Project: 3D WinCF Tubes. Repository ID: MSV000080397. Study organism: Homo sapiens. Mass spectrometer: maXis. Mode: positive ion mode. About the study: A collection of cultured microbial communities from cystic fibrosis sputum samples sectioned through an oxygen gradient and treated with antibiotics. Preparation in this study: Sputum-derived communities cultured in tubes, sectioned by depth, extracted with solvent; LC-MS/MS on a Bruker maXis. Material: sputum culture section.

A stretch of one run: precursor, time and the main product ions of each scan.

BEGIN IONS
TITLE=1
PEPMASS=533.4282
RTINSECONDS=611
177.0834 41
196.1279 72
208.1306 43
256.2690 47
282.2766 46
312.3523 43
359.3018 40
378.2973 48
378.3618 41
491.3861 100
492.3825 79
531.4796 39
531.5247 41
533.4251 65
END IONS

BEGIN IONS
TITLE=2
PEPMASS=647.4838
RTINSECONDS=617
97.0764 17
113.0940 19
142.0940 22
158.0961 15
262.2513 39
264.2645 28
296.2763 16
313.2778 26
333.2042 16
392.2904 17
630.3869 18
645.4655 25
645.6562 20
647.4850 100
END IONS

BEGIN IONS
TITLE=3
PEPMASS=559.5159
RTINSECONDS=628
101.0693 11
176.0688 9
184.0708 8
187.9832 7
194.0160 7
254.2381 7
301.9667 7
451.2379 8
503.3680 7
519.4125 14
520.4196 8
556.4838 8
557.5869 11
559.5170 100
END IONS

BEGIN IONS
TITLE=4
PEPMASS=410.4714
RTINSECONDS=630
86.0971 13
107.0797 15
174.0466 11
174.1436 11
184.0793 12
261.1791 10
308.3287 10
322.2776 17
331.2355 11
352.3648 13
355.1615 10
368.3944 12
383.1678 10
410.4763 100
END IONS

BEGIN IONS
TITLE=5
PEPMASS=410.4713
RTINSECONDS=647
113.0224 6
141.1433 9
161.0495 5
184.0765 6
186.2294 7
197.0933 6
208.8939 6
215.2596 5
226.9400 5
261.1917 4
262.1049 6
297.2804 6
312.3274 7
410.4717 100
END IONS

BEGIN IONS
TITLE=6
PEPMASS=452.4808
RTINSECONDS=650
85.1000 13
138.0547 14
150.0993 14
191.0205 12
227.2572 14
256.2100 15
256.2568 20
257.2727 16
258.2760 16
312.2954 14
348.3233 15
358.1527 15
402.3830 14
452.4862 100
END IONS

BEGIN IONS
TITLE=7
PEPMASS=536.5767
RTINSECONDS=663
84.0819 9
109.0471 9
256.2674 9
264.2707 12
281.2916 16
282.2213 9
282.2817 45
283.2811 12
284.2942 11
339.2502 10
363.7849 12
491.2233 10
534.5901 9
536.5804 100
END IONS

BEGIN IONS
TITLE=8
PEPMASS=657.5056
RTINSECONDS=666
139.0047 17
233.0215 16
281.3062 16
317.2153 31
332.2958 24
344.8854 18
367.3224 16
496.5364 19
537.5342 19
541.0056 17
554.5300 17
588.5266 16
655.4858 39
657.5060 100
END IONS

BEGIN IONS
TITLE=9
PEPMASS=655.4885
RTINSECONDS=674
118.9728 12
220.0715 11
282.3200 10
317.2464 13
319.1577 11
319.2196 15
332.2877 10
416.3499 10
507.5587 11
566.4302 10
582.2125 14
588.5516 17
639.9301 11
655.4877 100
END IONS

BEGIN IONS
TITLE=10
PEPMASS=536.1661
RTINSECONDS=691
109.1010 22
239.0911 20
281.0499 27
282.2766 26
299.0609 100
299.3112 27
300.0647 26
301.0667 25
344.9749 28
415.0363 75
417.0433 21
503.1020 36
505.1001 23
534.5551 25
END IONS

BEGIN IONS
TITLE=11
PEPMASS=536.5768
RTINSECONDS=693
147.0517 16
199.0157 16
215.1143 18
262.2549 35
268.2949 16
282.2813 35
282.3129 23
283.2801 41
299.0681 32
299.3071 15
359.0349 17
492.5467 15
534.5851 19
536.5784 100
END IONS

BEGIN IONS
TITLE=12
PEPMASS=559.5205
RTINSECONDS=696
151.9814 13
174.0524 10
191.0409 14
204.0687 12
264.2665 18
280.2020 10
303.1544 16
323.3568 18
371.3548 10
416.3612 12
458.3921 15
557.0497 14
557.5884 31
559.5208 100
END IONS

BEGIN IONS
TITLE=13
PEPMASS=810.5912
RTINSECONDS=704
85.0998 13
146.9809 20
184.0721 100
185.0748 16
194.1427 12
603.5336 15
625.5149 22
626.5013 17
628.5406 12
749.4974 27
750.5164 14
751.5231 12
808.5789 33
810.5964 21
END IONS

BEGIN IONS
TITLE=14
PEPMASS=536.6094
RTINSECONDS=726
111.1182 13
184.8868 21
195.1118 12
282.2795 14
282.3259 13
284.2968 14
284.3225 13
336.3578 22
403.1385 13
404.2648 12
405.3287 12
492.5569 14
519.5624 14
536.6087 100
END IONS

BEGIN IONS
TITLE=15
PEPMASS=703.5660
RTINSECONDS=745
166.0985 12
175.1331 12
184.0708 100
185.0722 30
186.0769 14
216.9186 12
234.1770 13
313.2720 16
335.2101 15
339.1824 12
448.3108 13
472.9857 12
498.9697 12
701.4974 14
END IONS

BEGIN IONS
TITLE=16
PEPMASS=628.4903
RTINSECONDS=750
97.1025 10
147.0328 8
152.0941 8
180.1659 7
180.9940 7
277.2615 7
340.0241 8
345.2971 7
560.5030 100
561.5070 26
562.4955 8
562.5271 11
568.7363 9
611.5731 7
END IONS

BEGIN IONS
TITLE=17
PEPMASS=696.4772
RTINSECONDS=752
87.0479 6
115.0712 6
120.9685 5
158.0169 4
159.0155 5
190.1539 5
254.2387 5
338.9867 5
487.1126 5
560.3843 9
560.5007 100
561.5052 39
562.5097 13
694.6286 17
END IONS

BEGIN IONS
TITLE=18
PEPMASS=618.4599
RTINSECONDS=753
80.9473 11
114.1306 11
204.1466 9
223.0879 8
239.1047 8
245.8650 11
309.2547 9
347.9944 9
560.5032 100
560.5772 10
561.5076 22
562.5305 10
579.5758 9
616.5886 9
END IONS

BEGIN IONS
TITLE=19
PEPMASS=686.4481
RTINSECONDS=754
101.0693 10
148.0509 13
150.0605 10
184.0870 11
264.2632 12
283.2646 11
317.2118 11
487.2692 16
545.0079 10
560.4998 100
560.5604 22
561.4994 28
619.5250 10
684.4130 11
END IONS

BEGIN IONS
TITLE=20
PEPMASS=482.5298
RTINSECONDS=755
123.9249 10
167.0379 10
210.2238 8
215.1755 9
226.2528 9
240.2587 8
254.2858 16
256.3041 8
258.2749 13
271.2693 8
286.3085 9
464.5160 12
480.5510 100
482.5317 37
END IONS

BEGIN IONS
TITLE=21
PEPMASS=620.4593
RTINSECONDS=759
158.0219 10
209.0323 10
240.1633 11
264.2985 12
329.2960 12
334.3546 11
338.3539 12
446.3500 10
560.4993 100
561.5062 40
616.6012 18
617.4357 11
618.5219 12
618.6011 35
END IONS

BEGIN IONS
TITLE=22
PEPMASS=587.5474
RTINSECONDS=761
101.0692 11
105.0710 11
151.0042 13
156.9486 13
231.1183 10
239.1469 13
244.8429 11
295.8320 13
307.3096 11
430.3713 12
523.3325 13
531.3347 11
585.6133 20
587.5435 100
END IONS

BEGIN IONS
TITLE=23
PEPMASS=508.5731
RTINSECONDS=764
89.0565 41
102.0890 45
123.0100 54
223.0931 36
242.2834 40
243.2901 40
254.2871 82
256.2611 49
256.3150 39
284.2914 100
346.3708 41
438.2506 44
492.5582 49
495.4868 39
END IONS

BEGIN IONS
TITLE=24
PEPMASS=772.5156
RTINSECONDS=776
73.9015 11
109.0754 67
110.0707 100
111.0486 12
111.0917 38
112.0874 12
113.0700 20
114.1238 11
174.9047 11
184.0725 31
235.1977 13
241.1924 13
551.3218 11
561.4085 13
END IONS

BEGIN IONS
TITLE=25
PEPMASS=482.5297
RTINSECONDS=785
168.9959 15
176.0663 12
213.9289 12
215.1431 12
220.8781 13
254.2857 13
258.2792 12
311.1763 12
341.1453 12
386.4001 18
464.5142 23
480.5051 14
480.5499 100
482.5321 73
END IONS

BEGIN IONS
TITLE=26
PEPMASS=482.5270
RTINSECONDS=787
80.9468 12
118.9712 11
177.1223 12
184.8883 17
254.2780 18
255.2874 12
272.7890 13
282.3084 13
284.2838 12
341.1622 12
464.5173 24
465.5078 18
480.5474 100
482.5282 42
END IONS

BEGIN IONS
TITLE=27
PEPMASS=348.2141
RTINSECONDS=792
83.0598 20
107.0649 33
124.0853 18
148.0837 16
165.1108 50
172.0826 17
189.1154 36
190.0977 26
206.1401 100
207.1274 15
207.1405 26
230.1414 34
231.1360 16
248.1494 43
END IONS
